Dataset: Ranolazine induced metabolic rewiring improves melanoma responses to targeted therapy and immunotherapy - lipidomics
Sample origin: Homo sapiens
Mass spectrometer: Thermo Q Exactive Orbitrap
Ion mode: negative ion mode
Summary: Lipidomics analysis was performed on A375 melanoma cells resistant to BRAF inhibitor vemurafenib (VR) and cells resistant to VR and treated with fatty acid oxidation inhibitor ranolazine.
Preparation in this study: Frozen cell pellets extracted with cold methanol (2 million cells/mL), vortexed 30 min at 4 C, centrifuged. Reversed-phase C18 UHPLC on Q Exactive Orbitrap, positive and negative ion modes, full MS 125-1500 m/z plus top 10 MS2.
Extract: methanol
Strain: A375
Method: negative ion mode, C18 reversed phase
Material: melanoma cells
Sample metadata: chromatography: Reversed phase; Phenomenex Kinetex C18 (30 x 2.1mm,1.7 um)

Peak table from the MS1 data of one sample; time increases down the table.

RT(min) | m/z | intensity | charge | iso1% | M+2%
4.62 | 233.155 | 2.4e4 | - | - | -
4.62 | 423.422 | 3.1e4 | - | - | -
4.62 | 509.422 | 2.8e4 | - | - | -
4.62 | 211.109 | 2.5e4 | - | - | -
4.62 | 432.233 | 2.2e4 | - | - | -
4.62 | 416.239 | 2.2e4 | - | - | -
4.63 | 407.194 | 3.5e4 | - | - | -
4.63 | 346.160 | 2.6e4 | - | - | -
4.63 | 269.151 | 2.3e4 | - | - | -
4.63 | 593.374 | 2.2e4 | - | - | -
4.63 | 274.138 | 3.7e4 | - | - | -
4.64 | 283.083 | 2.4e4 | - | - | -
4.64 | 415.271 | 2.4e4 | - | - | -
4.64 | 371.281 | 2.3e4 | - | - | -
4.64 | 391.306 | 2.1e4 | - | - | -
4.65 | 465.235 | 2.2e4 | - | - | -
4.65 | 499.292 | 3.0e4 | - | - | -
4.65 | 478.253 | 2.7e4 | - | - | -
4.65 | 358.196 | 2.6e4 | - | - | -
4.65 | 300.154 | 2.5e4 | - | - | -
4.65 | 286.167 | 2.4e4 | - | - | -
4.65 | 483.370 | 2.4e4 | - | - | -
4.65 | 181.086 | 2.4e4 | - | - | -
4.66 | 299.078 | 3.0e4 | - | - | -
4.66 | 492.127 | 2.8e4 | - | - | -
4.66 | 215.056 | 2.6e4 | - | - | -
4.66 | 425.292 | 2.6e4 | - | - | -
4.66 | 431.266 | 2.5e4 | - | - | -
4.66 | 533.353 | 2.4e4 | - | - | -
4.66 | 255.822 | 2.4e4 | - | - | -
4.67 | 259.083 | 6.0e4 | - | - | -
4.67 | 533.261 | 2.9e4 | - | - | -
4.67 | 242.112 | 2.8e4 | - | - | -
4.67 | 316.149 | 2.4e4 | - | - | -
4.67 | 357.265 | 2.2e4 | - | - | -
4.67 | 391.235 | 2.9e4 | - | - | -
4.67 | 473.203 | 2.7e4 | - | - | -
4.67 | 257.820 | 2.6e4 | - | - | -
4.67 | 510.220 | 2.5e4 | - | - | -
4.67 | 469.281 | 2.4e4 | - | - | -
4.67 | 513.308 | 2.4e4 | - | - | -
4.67 | 288.996 | 2.3e4 | - | - | -
4.67 | 301.144 | 2.2e4 | - | - | -
4.67 | 551.308 | 2.1e4 | - | - | -
4.68 | 304.087 | 2.9e4 | - | - | -
4.68 | 451.453 | 2.7e4 | - | - | -
4.68 | 427.271 | 2.4e4 | - | - | -
4.69 | 301.130 | 9.7e4 | - | - | -
4.69 | 329.125 | 5.8e4 | - | - | -
4.69 | 183.037 | 5.5e4 | - | - | -
4.69 | 347.136 | 3.1e4 | - | - | -
4.69 | 568.262 | 2.4e4 | - | - | -
4.69 | 459.189 | 2.4e4 | - | - | -
4.69 | 375.240 | 2.4e4 | - | - | -
4.69 | 506.224 | 2.3e4 | - | - | -
4.69 | 346.160 | 2.1e4 | - | - | -
4.69 | 275.114 | 5.1e4 | - | - | -
4.69 | 359.136 | 4.6e4 | - | - | -
4.69 | 162.838 | 2.3e4 | - | - | -
4.70 | 303.109 | 5.2e4 | - | - | -
4.70 | 315.218 | 3.0e4 | - | - | -
4.70 | 203.092 | 2.7e4 | - | - | -
4.70 | 313.093 | 2.4e4 | - | - | -
4.70 | 213.077 | 9.5e4 | - | - | -
4.70 | 201.113 | 9.5e4 | - | - | -
4.70 | 229.145 | 8.9e4 | - | - | -
4.70 | 360.240 | 5.7e4 | - | - | -
4.70 | 189.040 | 4.1e4 | - | - | -
4.70 | 343.249 | 3.4e4 | - | - | -
4.70 | 450.199 | 3.4e4 | - | - | -
4.70 | 273.171 | 3.2e4 | - | - | -
4.70 | 246.107 | 2.9e4 | - | - | -
4.70 | 385.297 | 2.6e4 | - | - | -
4.70 | 191.858 | 2.5e4 | - | - | -
4.70 | 255.246 | 1.9e4 | - | - | -
4.71 | 225.927 | 1.2e5 | - | - | -
4.71 | 345.120 | 2.7e4 | - | - | -
4.71 | 129.018 | 2.3e4 | - | - | -
4.72 | 209.949 | 1.3e5 | - | - | -
4.72 | 404.105 | 7.4e4 | - | - | -
4.72 | 377.086 | 5.7e4 | - | - | -
4.72 | 229.072 | 4.2e4 | - | - | -
4.72 | 301.093 | 3.7e4 | - | - | -
4.72 | 247.893 | 3.4e4 | - | - | -
4.72 | 198.908 | 2.8e4 | - | - | -
4.72 | 185.045 | 2.1e4 | - | - | -
4.72 | 421.187 | 2.0e4 | - | - | -
4.72 | 211.929 | 1.8e4 | - | - | -
4.73 | 218.876 | 5.0e4 | - | - | -
4.73 | 190.859 | 3.8e4 | - | - | -
4.73 | 192.856 | 3.1e4 | - | - | -
4.73 | 136.891 | 3.0e4 | - | - | -
4.73 | 217.878 | 2.9e4 | - | - | -
4.73 | 244.897 | 2.9e4 | - | - | -
4.73 | 144.866 | 2.6e4 | - | - | -
4.73 | 203.056 | 2.5e4 | - | - | -
4.73 | 289.094 | 2.5e4 | - | - | -
4.73 | 221.067 | 2.5e4 | - | - | -
4.73 | 277.130 | 2.4e4 | - | - | -
4.73 | 341.110 | 1.6e5 | 1 | 15 | -
4.73 | 219.978 | 5.8e4 | - | - | -
4.73 | 202.987 | 5.4e4 | - | - | -
4.73 | 231.944 | 4.5e4 | - | - | -
4.73 | 261.098 | 4.2e4 | - | - | -
4.73 | 192.958 | 3.7e4 | - | - | -
4.73 | 245.067 | 3.6e4 | - | - | -
4.73 | 238.969 | 3.0e4 | - | - | -
4.73 | 210.931 | 2.7e4 | - | - | -
4.73 | 258.024 | 2.2e4 | - | - | -
4.73 | 204.924 | 1.9e4 | - | - | -
4.74 | 237.951 | 3.0e4 | - | - | -
4.74 | 1403.999 | 2.8e4 | - | - | -
4.74 | 1430.015 | 2.4e4 | 1 | 78 | 95
4.74 | 401.131 | 2.3e4 | - | - | -
4.74 | 191.983 | 2.0e4 | - | - | -
4.74 | 220.996 | 1.6e4 | - | - | -
4.75 | 243.953 | 1.0e5 | - | - | -
4.75 | 299.007 | 3.9e4 | - | - | -
4.75 | 337.237 | 3.2e4 | - | - | -
4.75 | 316.979 | 3.0e4 | - | - | -
4.75 | 185.911 | 2.6e4 | - | - | -
4.75 | 175.061 | 2.2e4 | - | - | -
4.75 | 172.957 | 2.0e4 | - | - | -
4.75 | 143.991 | 9.4e4 | - | - | -
4.75 | 223.020 | 7.6e4 | - | - | -
4.75 | 141.052 | 7.4e4 | - | - | -
4.75 | 387.027 | 4.4e4 | - | - | -
4.75 | 181.937 | 3.8e4 | - | - | -
4.75 | 127.000 | 3.6e4 | - | - | -
4.75 | 131.034 | 2.3e4 | - | - | -
4.75 | 288.898 | 2.2e4 | - | - | -
4.75 | 373.011 | 2.2e4 | - | - | -
4.75 | 291.008 | 2.0e4 | - | - | -
4.75 | 174.001 | 1.8e4 | - | - | -
4.75 | 750.545 | 1.6e4 | - | - | -
4.75 | 144.027 | 1.5e4 | - | - | -
4.75 | 846.623 | 1.5e4 | - | - | -
4.75 | 225.994 | 1.4e4 | - | - | -
4.76 | 305.024 | 7.7e4 | - | - | -
4.76 | 200.945 | 5.1e4 | - | - | -
4.76 | 168.002 | 9.6e4 | - | - | -
4.76 | 761.583 | 1.1e4 | - | - | -
4.77 | 247.083 | 3.3e4 | - | - | -
4.77 | 161.081 | 1.5e4 | - | - | -
4.78 | 276.875 | 2.3e4 | - | - | -
4.78 | 198.897 | 3.0e4 | - | - | -
4.78 | 283.167 | 2.8e4 | - | - | -
4.78 | 282.949 | 2.8e4 | - | - | -
4.78 | 744.556 | 2.2e4 | - | - | -
4.78 | 742.540 | 1.9e4 | - | - | -
4.78 | 748.529 | 1.7e4 | - | - | -
4.78 | 269.151 | 1.7e4 | - | - | -
4.78 | 364.952 | 1.1e4 | - | - | -
4.79 | 844.609 | 3.6e4 | 1 | 53 | -
4.79 | 819.597 | 3.0e4 | - | - | -
4.79 | 816.577 | 2.7e4 | - | - | -
4.79 | 885.551 | 2.0e4 | 1 | 52 | -
4.79 | 837.549 | 1.8e4 | - | - | -
4.79 | 196.901 | 1.8e4 | - | - | -
4.79 | 483.261 | 1.3e4 | - | - | -
4.79 | 766.540 | 1.2e4 | - | - | -
4.80 | 482.255 | 2.1e4 | 2 | 63 | -
4.80 | 328.985 | 1.7e4 | - | - | -
4.80 | 842.593 | 1.3e4 | - | - | -
4.80 | 143.020 | 1.3e4 | - | - | -
4.80 | 280.237 | 1.2e4 | - | - | -
4.80 | 870.624 | 1.0e4 | - | - | -
4.81 | 345.016 | 1.7e4 | - | - | -
4.81 | 410.988 | 1.4e4 | - | - | -
4.81 | 787.533 | 1.3e4 | - | - | -
4.81 | 194.082 | 1.2e4 | - | - | -
4.81 | 171.027 | 1.1e4 | - | - | -
4.81 | 788.546 | 1.4e5 | 1 | 49 | 16
4.81 | 246.981 | 2.0e4 | - | - | -
4.81 | 838.561 | 1.7e4 | - | - | -
4.81 | 469.030 | 1.5e4 | - | - | -
4.81 | 834.530 | 1.5e4 | - | - | -
4.81 | 814.561 | 1.2e4 | - | - | -
4.81 | 226.145 | 1.1e4 | - | - | -
4.82 | 836.545 | 2.7e4 | - | - | -
4.82 | 309.280 | 1.7e4 | - | - | -
4.82 | 812.545 | 1.5e4 | - | - | -
4.82 | 141.022 | 1.1e4 | - | - | -
4.83 | 786.530 | 2.6e4 | - | - | -
4.83 | 872.639 | 1.5e4 | - | - | -
4.83 | 331.959 | 1.2e4 | - | - | -
4.83 | 760.514 | 2.3e4 | 1 | 48 | -
4.83 | 296.232 | 1.1e4 | - | - | -
4.83 | 325.275 | 1.0e4 | - | - | -
4.84 | 387.276 | 1.1e4 | - | - | -
4.84 | 390.314 | 1.0e4 | - | - | -
4.84 | 251.060 | 9.7e3 | - | - | -
4.85 | 445.354 | 2.6e4 | - | - | -
4.85 | 283.251 | 1.7e4 | - | - | -
4.85 | 420.331 | 9.1e3 | - | - | -
4.85 | 1379.991 | 1.1e4 | - | - | -
4.86 | 364.961 | 1.5e4 | - | - | -
4.88 | 361.260 | 2.7e4 | - | - | -
4.88 | 392.300 | 8.5e3 | - | - | -
4.89 | 404.274 | 9.1e3 | - | - | -
4.89 | 432.305 | 8.7e3 | - | - | -
4.90 | 403.307 | 2.0e4 | - | - | -
4.90 | 255.211 | 8.2e3 | - | - | -
4.90 | 406.290 | 7.2e3 | - | - | -
4.93 | 653.537 | 1.0e4 | - | - | -
4.93 | 265.181 | 8.1e3 | - | - | -
4.93 | 297.171 | 7.1e3 | - | - | -
4.93 | 743.140 | 7.2e3 | - | - | -
4.94 | 244.156 | 8.5e3 | - | - | -
4.94 | 214.145 | 7.8e3 | - | - | -
4.94 | 226.145 | 7.7e3 | - | - | -
4.94 | 293.213 | 7.5e3 | - | - | -
4.94 | 127.050 | 6.3e3 | - | - | -
